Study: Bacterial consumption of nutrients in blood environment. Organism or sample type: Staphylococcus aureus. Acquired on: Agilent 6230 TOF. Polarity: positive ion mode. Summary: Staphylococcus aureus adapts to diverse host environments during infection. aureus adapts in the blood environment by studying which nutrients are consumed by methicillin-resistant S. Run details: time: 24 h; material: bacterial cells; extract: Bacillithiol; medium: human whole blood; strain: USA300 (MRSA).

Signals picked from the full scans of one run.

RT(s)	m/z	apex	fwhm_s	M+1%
360	906.825	3.1e4	67	15
360	974.812	2.6e4	66	18
360	722.286	2.2e4	14	-
360	1110.785	1.9e4	64	-
360	207.209	8.5e3	12	-
361	267.982	2.8e4	72	-
362	702.865	4.4e4	69	-
363	614.343	3.6e4	12	31
363	1042.798	2.3e4	64	20
363	566.327	1.4e4	12	41
364	682.331	1.4e4	13	40
364	284.997	1.3e4	71	-
365	174.035	1.2e4	88	-
366	352.984	1.1e4	71	-
369	179.098	2.3e4	239	-
369	522.356	8.5e3	12	-
370	612.328	2.2e4	13	32
370	516.255	1.6e4	21	-
370	532.370	8.9e3	18	-
370	680.316	7.8e3	13	39
371	134.020	1.3e4	23	-
372	269.997	1.3e4	24	-
372	131.084	1.1e4	21	-
373	129.067	2.4e4	18	-
373	413.316	8.4e3	40	-
375	90.055	4.0e4	25	-
375	217.009	3.2e4	76	12
376	150.022	8.5e3	98	-
377	610.313	2.0e4	12	35
379	227.958	9.9e3	72	-
380	60.071	4.5e4	8	-
380	296.012	1.1e4	15	-
380	490.290	9.3e3	16	-
381	722.286	3.3e4	12	32
381	790.274	1.5e4	13	-
381	534.301	1.5e4	13	33
381	207.209	8.7e3	10	-
382	160.036	1.3e4	16	-
382	649.402	9.7e3	12	44
382	858.259	9.7e3	13	-
